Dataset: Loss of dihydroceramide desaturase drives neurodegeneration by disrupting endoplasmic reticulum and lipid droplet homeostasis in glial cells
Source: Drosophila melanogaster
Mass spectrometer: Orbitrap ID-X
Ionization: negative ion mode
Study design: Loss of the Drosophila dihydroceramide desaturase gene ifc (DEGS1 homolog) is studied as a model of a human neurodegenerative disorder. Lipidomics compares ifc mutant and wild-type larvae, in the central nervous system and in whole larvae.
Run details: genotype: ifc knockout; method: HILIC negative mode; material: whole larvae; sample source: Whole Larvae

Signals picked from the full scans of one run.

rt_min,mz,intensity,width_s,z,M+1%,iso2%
0.30,119.025,3.0e4,9,-,-,-
0.32,95.980,4.5e4,5,-,-,-
0.32,113.036,2.6e4,6,-,-,-
0.32,89.024,2.4e4,3,-,-,-
0.36,155.002,4.3e4,18,-,-,-
0.37,110.940,2.4e4,35,-,-,-
0.38,98.025,2.7e4,7,-,-,-
0.38,141.021,2.1e4,6,-,-,-
0.39,178.051,1.0e5,4,-,-,-
0.39,112.052,6.4e4,10,-,-,-
0.39,88.004,1.4e4,23,-,-,-
0.41,137.941,5.5e4,5,-,-,-
0.42,129.092,2.8e4,27,-,-,-
0.42,113.036,2.5e4,7,-,-,-
0.44,114.936,2.2e4,20,-,-,-
0.47,119.025,3.0e4,5,-,-,-
0.47,98.025,2.6e4,5,-,-,-
0.47,141.021,2.0e4,5,-,-,-
0.48,178.051,1.1e5,15,-,-,-
0.49,137.940,5.7e4,11,-,-,-
0.49,155.002,4.5e4,12,1,3,-
0.50,143.108,6.6e4,3,-,-,-
0.52,98.025,2.6e4,3,1,7,-
0.53,89.024,2.8e4,6,-,-,-
0.54,112.052,6.2e4,4,-,-,-
0.60,154.947,3.0e4,34,-,-,-
0.61,194.906,7.7e4,8,-,-,-
0.61,258.921,1.9e4,35,-,-,-
0.62,172.958,3.2e4,13,-,-,-
0.66,143.108,6.3e4,2,-,-,-
0.67,116.929,8.1e4,3,-,-,-
0.70,154.947,2.4e4,5,-,-,-
0.71,194.906,8.7e4,7,-,-,-
0.71,137.940,5.6e4,9,-,-,-
0.71,272.884,1.5e4,36,-,-,-
0.72,93.001,2.7e4,16,1,10,-
0.73,166.054,1.1e5,37,-,-,-
0.73,95.980,4.9e4,6,-,-,-
0.73,153.023,1.9e4,37,-,-,-
0.73,82.030,1.9e4,39,-,-,-
0.74,99.020,9.8e4,41,1,3,10
0.74,89.024,4.3e4,16,-,-,-
0.74,74.025,3.8e4,39,-,-,-
0.74,136.943,3.7e4,37,-,-,-
0.75,684.457,3.8e4,5,2,78,-
0.75,103.040,3.8e4,13,-,-,-
0.75,671.449,3.7e4,4,2,84,-
0.75,697.464,3.2e4,5,2,93,-
0.75,157.052,3.1e4,14,-,-,-
0.75,118.051,2.5e4,40,-,-,-
0.75,92.026,2.2e4,40,-,-,-
0.75,710.472,2.1e4,6,2,64,-
0.75,111.020,2.1e4,40,-,-,-
0.75,96.970,1.6e4,12,-,-,-
0.75,132.020,1.2e4,39,-,-,-
0.75,76.970,1.4e5,7,-,-,-
0.75,83.025,1.3e5,39,-,-,-
0.75,553.342,1.1e5,4,2,64,-
0.75,566.349,9.8e4,5,2,55,-
0.75,579.357,5.2e4,5,2,60,-
0.75,98.025,4.0e4,6,-,-,-
0.75,114.936,3.3e4,20,-,-,-
0.75,141.021,3.2e4,5,-,-,-
0.75,130.931,3.1e4,32,-,-,-
0.75,134.047,3.0e4,9,-,-,-
0.75,113.036,2.8e4,17,-,-,-
0.75,116.025,2.8e4,40,-,-,-
0.75,87.009,2.1e4,39,-,-,-
0.75,116.072,2.0e4,40,-,-,-
0.75,186.114,2.0e4,22,-,-,-
0.75,592.365,1.9e4,2,-,-,-
0.75,114.020,1.8e4,39,-,-,-
0.75,134.895,1.8e4,4,-,-,-
0.75,102.056,1.6e4,39,-,-,-
0.75,130.041,1.2e4,11,-,-,-
0.76,90.010,3.3e4,22,-,-,-
0.76,332.174,1.5e4,2,2,42,-
0.76,101.061,1.2e4,39,-,-,-
0.77,119.025,3.3e4,13,-,-,-
0.77,107.025,2.5e4,15,-,-,-
0.77,201.071,1.6e4,2,-,-,-
0.77,74.991,1.5e4,5,-,-,-
0.77,653.302,1.4e4,3,-,-,-
0.77,897.490,1.4e4,3,-,-,-
0.78,128.035,1.7e5,24,-,-,-
0.78,555.336,8.9e4,3,1,33,-
0.78,461.249,7.7e4,4,2,52,-
0.78,129.092,4.2e4,5,-,-,-
0.78,583.367,4.0e4,4,1,34,-
0.78,237.125,2.1e4,9,-,-,-
0.78,321.210,1.7e4,3,-,-,-
0.78,362.237,1.4e4,2,-,-,-
0.78,303.200,1.4e4,2,-,-,-
0.78,85.030,1.4e4,39,-,-,-
0.78,305.216,1.3e4,3,-,-,-
0.78,381.231,1.2e4,2,-,-,-
0.78,435.234,1.8e5,4,1,13,-
0.78,448.242,1.8e5,5,2,51,-
0.78,719.488,1.8e5,6,1,48,12
0.78,717.471,1.6e5,4,1,45,-
